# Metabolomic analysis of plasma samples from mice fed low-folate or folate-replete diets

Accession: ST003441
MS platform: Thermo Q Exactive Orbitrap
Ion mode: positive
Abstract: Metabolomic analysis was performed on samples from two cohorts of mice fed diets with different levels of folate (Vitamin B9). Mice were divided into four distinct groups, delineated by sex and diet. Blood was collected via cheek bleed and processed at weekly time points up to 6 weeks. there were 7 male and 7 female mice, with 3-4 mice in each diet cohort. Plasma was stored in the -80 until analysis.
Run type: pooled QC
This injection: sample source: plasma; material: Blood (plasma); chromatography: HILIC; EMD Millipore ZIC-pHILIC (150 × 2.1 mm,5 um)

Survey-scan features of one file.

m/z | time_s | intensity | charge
90.065 | 361 | 9.3e4 | -
137.096 | 361 | 8.8e4 | -
353.206 | 361 | 8.8e4 | -
171.077 | 361 | 8.8e4 | -
119.016 | 361 | 8.1e4 | -
834.426 | 363 | 7.3e5 | -
383.217 | 363 | 6.7e5 | -
212.084 | 363 | 5.2e5 | -
84.044 | 363 | 3.9e5 | -
621.564 | 363 | 2.5e5 | -
204.089 | 363 | 2.3e5 | -
250.074 | 363 | 1.8e5 | -
212.110 | 363 | 1.4e5 | -
515.315 | 363 | 1.3e5 | -
145.979 | 363 | 7.9e4 | -
168.090 | 364 | 6.2e5 | -
106.086 | 364 | 4.5e5 | -
184.064 | 364 | 3.6e5 | -
204.043 | 364 | 3.2e5 | -
127.073 | 364 | 2.2e5 | -
84.396 | 364 | 1.7e5 | -
199.170 | 364 | 1.6e5 | -
790.620 | 364 | 1.6e5 | -
92.045 | 364 | 1.5e5 | -
269.124 | 364 | 1.5e5 | -
193.159 | 364 | 1.5e5 | -
133.102 | 364 | 1.4e5 | -
184.058 | 364 | 1.4e5 | -
236.916 | 364 | 1.2e5 | -
434.038 | 364 | 1.1e5 | -
133.108 | 364 | 8.8e4 | -
785.587 | 365 | 9.6e5 | -
835.744 | 365 | 9.2e5 | -
202.180 | 365 | 8.8e5 | 1
212.106 | 365 | 4.7e5 | -
496.340 | 365 | 2.7e5 | -
134.118 | 365 | 1.9e5 | -
86.075 | 365 | 1.7e5 | -
109.076 | 365 | 1.3e5 | -
284.124 | 365 | 1.1e5 | -
92.044 | 365 | 1.1e5 | -
84.283 | 365 | 1.0e5 | -
835.603 | 366 | 6.4e5 | -
177.088 | 366 | 5.6e5 | -
132.107 | 366 | 4.3e5 | -
834.760 | 366 | 3.2e5 | -
87.399 | 366 | 2.2e5 | -
84.081 | 366 | 1.9e5 | -
179.005 | 366 | 1.6e5 | -
118.080 | 367 | 5.8e5 | -
829.418 | 367 | 4.7e5 | -
832.583 | 367 | 3.5e5 | -
621.313 | 367 | 3.4e5 | -
272.143 | 367 | 1.6e5 | -
321.202 | 367 | 1.5e5 | -
90.066 | 367 | 1.5e5 | -
158.081 | 367 | 1.5e5 | -
763.592 | 367 | 1.4e5 | -
212.897 | 367 | 1.2e5 | -
92.639 | 367 | 8.4e4 | -
114.091 | 368 | 9.2e5 | -
747.270 | 368 | 5.7e5 | 1
137.050 | 368 | 3.5e5 | -
428.204 | 368 | 2.7e5 | -
126.066 | 368 | 2.6e5 | -
80.049 | 368 | 2.3e5 | -
115.075 | 368 | 1.7e5 | -
434.334 | 368 | 1.6e5 | -
87.510 | 368 | 1.6e5 | -
840.733 | 368 | 1.5e5 | -
210.079 | 368 | 1.5e5 | -
235.050 | 368 | 1.5e5 | -
86.951 | 368 | 1.4e5 | -
138.043 | 370 | 9.8e5 | -
138.116 | 370 | 6.7e5 | -
836.076 | 370 | 4.7e5 | -
176.066 | 370 | 4.3e5 | -
365.207 | 370 | 3.1e5 | -
537.169 | 370 | 2.7e5 | -
212.175 | 370 | 2.6e5 | -
91.107 | 370 | 2.5e5 | -
873.784 | 370 | 2.5e5 | 3
150.027 | 370 | 2.5e5 | -
205.121 | 370 | 2.3e5 | -
87.399 | 370 | 2.2e5 | -
84.508 | 370 | 1.8e5 | -
735.572 | 370 | 1.6e5 | -
82.065 | 370 | 1.6e5 | -
165.088 | 370 | 1.6e5 | -
87.093 | 370 | 1.6e5 | -
420.331 | 370 | 1.3e5 | -
223.033 | 370 | 1.2e5 | -
118.119 | 371 | 7.7e5 | -
136.105 | 371 | 5.9e5 | -
156.077 | 371 | 4.2e5 | -
118.096 | 371 | 3.9e5 | -
313.052 | 371 | 2.2e5 | -
833.586 | 371 | 2.0e5 | -
74.087 | 371 | 1.9e5 | -
754.285 | 371 | 1.9e5 | -
131.090 | 371 | 1.3e5 | -
208.191 | 371 | 1.3e5 | -
332.096 | 372 | 4.8e5 | -
132.062 | 372 | 2.3e5 | -
575.124 | 372 | 2.0e5 | -
186.160 | 372 | 1.7e5 | -
219.174 | 372 | 1.1e5 | -
199.181 | 373 | 7.5e5 | -
185.165 | 373 | 5.3e5 | -
159.028 | 373 | 5.2e5 | -
813.618 | 373 | 4.9e5 | 1
100.076 | 373 | 3.0e5 | -
232.129 | 373 | 2.2e5 | -
400.182 | 373 | 2.1e5 | -
84.396 | 373 | 1.5e5 | -
184.108 | 373 | 1.4e5 | -
732.552 | 373 | 1.2e5 | -
237.196 | 373 | 1.2e5 | -
809.586 | 374 | 6.0e5 | -
136.097 | 374 | 4.4e5 | -
123.040 | 374 | 1.7e5 | -
178.107 | 374 | 1.7e5 | -
90.066 | 374 | 1.6e5 | -
186.088 | 374 | 1.4e5 | -
189.149 | 374 | 1.4e5 | -
118.065 | 376 | 5.6e5 | -
134.081 | 376 | 4.3e5 | -
502.158 | 376 | 3.7e5 | -
119.093 | 376 | 2.5e5 | -
148.060 | 376 | 2.5e5 | -
137.088 | 376 | 2.2e5 | -
215.103 | 376 | 2.1e5 | -
128.071 | 377 | 6.8e5 | -
212.085 | 377 | 6.4e5 | -
118.073 | 377 | 3.7e5 | -
110.071 | 377 | 2.7e5 | -
733.255 | 377 | 2.5e5 | -
221.035 | 377 | 2.3e5 | -
288.191 | 377 | 1.9e5 | -
88.039 | 377 | 1.5e5 | -
270.085 | 377 | 1.4e5 | -
394.189 | 377 | 1.4e5 | -
842.735 | 377 | 1.4e5 | -
194.022 | 378 | 2.2e5 | -
111.044 | 378 | 2.1e5 | -
422.184 | 378 | 2.1e5 | -
152.082 | 378 | 1.7e5 | -
172.153 | 378 | 1.5e5 | -
384.221 | 378 | 1.5e5 | -
92.008 | 378 | 1.4e5 | -
136.062 | 378 | 1.4e5 | -
199.091 | 379 | 3.4e5 | -
877.767 | 379 | 3.2e5 | -
836.608 | 379 | 3.1e5 | -
772.583 | 379 | 2.1e5 | -
290.269 | 379 | 2.0e5 | -
150.107 | 379 | 1.7e5 | -
240.143 | 379 | 1.1e5 | -
762.589 | 380 | 5.4e5 | -
205.087 | 380 | 5.2e5 | -
189.068 | 380 | 4.3e5 | -
87.026 | 380 | 3.5e5 | -
84.284 | 380 | 3.2e5 | -
160.076 | 380 | 3.1e5 | -
896.112 | 380 | 2.9e5 | -
265.155 | 380 | 2.4e5 | -
133.026 | 380 | 2.1e5 | -
200.184 | 380 | 1.8e5 | -
154.086 | 380 | 1.2e5 | -
218.138 | 380 | 1.2e5 | -
420.319 | 381 | 5.0e5 | -
896.779 | 381 | 1.9e5 | -
81.045 | 381 | 1.7e5 | -
438.179 | 381 | 1.2e5 | -
198.113 | 381 | 1.1e5 | -
117.091 | 383 | 7.6e5 | -
212.105 | 383 | 5.7e5 | -
291.155 | 383 | 2.7e5 | -
877.938 | 383 | 2.4e5 | -
421.200 | 383 | 1.4e5 | -
190.097 | 383 | 1.4e5 | -
91.054 | 383 | 1.4e5 | -
834.599 | 384 | 1.0e6 | -
205.089 | 384 | 5.2e5 | -
151.058 | 384 | 4.9e5 | -
896.446 | 384 | 3.5e5 | -
84.285 | 384 | 3.3e5 | -
134.031 | 384 | 2.8e5 | -
171.063 | 384 | 2.7e5 | -
155.075 | 384 | 2.6e5 | -
87.399 | 384 | 2.3e5 | -
211.980 | 384 | 2.3e5 | -
771.240 | 384 | 1.9e5 | -
250.064 | 384 | 1.9e5 | -
111.059 | 384 | 1.8e5 | -
84.508 | 384 | 1.7e5 | -
108.060 | 384 | 1.4e5 | -
174.124 | 384 | 1.3e5 | -
86.951 | 384 | 1.2e5 | -
84.620 | 384 | 7.9e4 | -
130.065 | 385 | 1.1e6 | -
160.076 | 385 | 6.5e5 | -
142.065 | 385 | 6.0e5 | -
140.044 | 385 | 5.7e5 | -
765.226 | 385 | 4.1e5 | 1
895.778 | 385 | 3.0e5 | -
781.553 | 385 | 2.4e5 | -
396.168 | 385 | 2.2e5 | -
91.040 | 385 | 2.1e5 | -
814.686 | 385 | 1.8e5 | -
178.123 | 385 | 1.7e5 | -
140.082 | 385 | 1.4e5 | -
203.103 | 385 | 1.3e5 | -
114.066 | 385 | 1.2e5 | -
217.994 | 385 | 1.2e5 | -
90.066 | 385 | 1.1e5 | -
77.038 | 385 | 1.0e5 | -
115.054 | 386 | 7.0e5 | -
206.095 | 386 | 5.5e5 | -
213.094 | 386 | 5.4e5 | -
107.065 | 386 | 3.6e5 | -
253.007 | 386 | 3.0e5 | -
460.149 | 386 | 2.7e5 | -
878.437 | 386 | 2.4e5 | -
157.072 | 386 | 2.2e5 | -
131.053 | 386 | 1.9e5 | -
245.149 | 386 | 1.8e5 | -
158.076 | 386 | 1.6e5 | -
172.097 | 386 | 1.5e5 | -
268.138 | 386 | 1.5e5 | -
259.020 | 386 | 1.5e5 | -
532.269 | 386 | 1.3e5 | -
150.048 | 386 | 8.8e4 | -
812.613 | 387 | 1.0e6 | -
734.568 | 387 | 2.3e5 | 1
431.169 | 387 | 2.2e5 | -
151.056 | 387 | 2.1e5 | -
255.005 | 387 | 1.8e5 | -
150.067 | 387 | 1.7e5 | -
115.075 | 387 | 1.5e5 | -
283.140 | 387 | 1.5e5 | -
213.113 | 387 | 1.4e5 | -
176.114 | 387 | 1.3e5 | -
117.057 | 388 | 7.4e5 | -
188.082 | 388 | 6.1e5 | -
188.056 | 388 | 3.3e5 | -
212.109 | 388 | 2.8e5 | -
74.024 | 388 | 2.3e5 | -
732.552 | 388 | 2.2e5 | -
756.551 | 388 | 2.0e5 | -
136.022 | 388 | 1.9e5 | -
416.028 | 388 | 1.8e5 | -
151.064 | 388 | 1.7e5 | -
144.077 | 388 | 1.5e5 | -
125.000 | 388 | 1.5e5 | -
175.090 | 388 | 1.2e5 | -
271.201 | 390 | 8.9e5 | 1
267.134 | 390 | 8.4e5 | -
188.139 | 390 | 5.3e5 | -
160.095 | 390 | 5.1e5 | -
704.576 | 390 | 2.6e5 | -
188.000 | 390 | 2.4e5 | -
205.176 | 390 | 2.2e5 | -
87.399 | 390 | 2.1e5 | -
745.219 | 390 | 1.9e5 | -
144.044 | 390 | 1.8e5 | -
206.140 | 390 | 1.3e5 | -
416.185 | 391 | 5.6e5 | -
212.079 | 391 | 2.4e5 | -
283.074 | 391 | 1.7e5 | -
188.091 | 391 | 1.5e5 | -
410.105 | 391 | 1.4e5 | -
393.290 | 391 | 1.0e5 | -
282.119 | 392 | 9.5e5 | 1
155.045 | 392 | 6.1e5 | -
400.244 | 392 | 3.2e5 | -
757.397 | 392 | 2.1e5 | -
587.307 | 392 | 1.7e5 | -
265.035 | 392 | 1.4e5 | -
262.176 | 392 | 1.2e5 | -
100.039 | 392 | 7.9e4 | -
312.111 | 393 | 5.4e5 | -
105.954 | 393 | 3.0e5 | -
218.175 | 393 | 2.6e5 | -
176.128 | 393 | 2.4e5 | -
109.101 | 393 | 2.0e5 | -
203.139 | 393 | 1.4e5 | -
234.918 | 393 | 1.3e5 | -
150.077 | 393 | 1.3e5 | -
371.315 | 393 | 9.8e4 | -
212.087 | 394 | 7.7e5 | -
194.129 | 394 | 3.8e5 | -
212.081 | 394 | 3.2e5 | -
115.054 | 394 | 3.0e5 | -
156.078 | 394 | 2.0e5 | -
318.125 | 394 | 1.6e5 | -
447.347 | 394 | 1.3e5 | -
226.180 | 394 | 9.8e4 | -
434.038 | 394 | 9.4e4 | -
128.082 | 394 | 8.8e4 | -
167.034 | 394 | 8.5e4 | -
212.178 | 395 | 3.2e5 | -
257.149 | 395 | 2.7e5 | -
379.203 | 395 | 2.2e5 | -
262.129 | 395 | 1.4e5 | -
134.118 | 395 | 9.5e4 | -
877.937 | 397 | 3.3e5 | -
212.011 | 397 | 1.8e5 | -
212.115 | 397 | 1.3e5 | -
145.979 | 397 | 8.7e4 | -
212.106 | 398 | 7.6e5 | -
334.093 | 398 | 1.7e5 | -
842.736 | 398 | 1.4e5 | -
158.081 | 398 | 1.3e5 | -
186.113 | 398 | 9.9e4 | -
359.229 | 398 | 8.8e4 | -
127.050 | 398 | 8.4e4 | -
497.134 | 399 | 4.1e5 | 1
326.844 | 399 | 1.8e5 | -
214.144 | 399 | 1.6e5 | -
190.107 | 399 | 1.6e5 | -
174.113 | 399 | 1.2e5 | -
828.142 | 399 | 9.0e4 | -
350.102 | 399 | 8.7e4 | -
277.199 | 399 | 8.5e4 | -
213.160 | 399 | 8.1e4 | -
455.180 | 400 | 6.7e5 | 1
196.072 | 400 | 6.5e5 | -
103.955 | 400 | 5.6e5 | -
144.066 | 400 | 4.0e5 | -
194.118 | 400 | 3.9e5 | -
212.014 | 400 | 3.0e5 | -
126.055 | 400 | 2.9e5 | -
186.076 | 400 | 2.8e5 | -
123.964 | 400 | 2.5e5 | -
199.064 | 400 | 2.5e5 | -
893.576 | 400 | 2.2e5 | -
752.660 | 400 | 1.5e5 | -
192.888 | 400 | 1.2e5 | -
199.169 | 400 | 1.2e5 | -
312.120 | 400 | 9.8e4 | -
342.118 | 400 | 8.8e4 | -
239.139 | 401 | 8.9e5 | -
204.087 | 401 | 4.4e5 | -
130.061 | 401 | 3.6e5 | -
324.845 | 401 | 3.4e5 | -
519.116 | 401 | 3.2e5 | 1
322.847 | 401 | 3.0e5 | -
878.270 | 401 | 2.8e5 | -
171.076 | 401 | 1.8e5 | -
87.510 | 401 | 9.0e4 | -
98.071 | 401 | 8.6e4 | -
208.191 | 401 | 8.0e4 | -
487.178 | 403 | 1.0e6 | 1
172.060 | 403 | 4.4e5 | -
190.090 | 403 | 1.7e5 | -
149.060 | 403 | 1.4e5 | -
359.145 | 403 | 1.2e5 | -
192.087 | 403 | 1.1e5 | -
154.086 | 403 | 1.1e5 | -
477.163 | 403 | 9.0e4 | -
245.149 | 403 | 8.1e4 | -
112.087 | 404 | 9.7e5 | -
172.133 | 404 | 8.5e5 | -
211.069 | 404 | 5.9e5 | -
878.104 | 404 | 4.2e5 | -
129.066 | 404 | 2.0e5 | -
870.272 | 404 | 1.5e5 | -
842.401 | 404 | 1.1e5 | -
99.055 | 404 | 1.1e5 | -
168.066 | 404 | 1.1e5 | -
226.107 | 404 | 9.8e4 | -
131.053 | 404 | 8.0e4 | -
266.075 | 405 | 8.4e5 | -
244.079 | 405 | 4.1e5 | -
144.066 | 405 | 3.6e5 | -
245.096 | 405 | 2.6e5 | -
176.092 | 405 | 2.0e5 | -
222.097 | 405 | 1.8e5 | -
318.191 | 405 | 1.6e5 | -
219.195 | 405 | 1.0e5 | -
276.196 | 406 | 4.1e5 | -
229.155 | 406 | 3.5e5 | -
139.044 | 406 | 3.3e5 | -
423.183 | 406 | 2.9e5 | -
182.067 | 406 | 1.5e5 | -
198.112 | 406 | 1.1e5 | -
147.076 | 406 | 1.1e5 | -
119.016 | 407 | 7.9e5 | -
194.085 | 407 | 7.8e5 | -
768.907 | 407 | 3.6e5 | -
155.107 | 407 | 3.2e5 | -
323.191 | 407 | 1.9e5 | -
210.899 | 407 | 1.8e5 | -
212.112 | 407 | 1.8e5 | -
256.129 | 407 | 1.3e5 | -
245.161 | 407 | 1.1e5 | -
123.092 | 407 | 8.3e4 | -
170.081 | 407 | 7.9e4 | -
150.113 | 408 | 1.1e6 | -
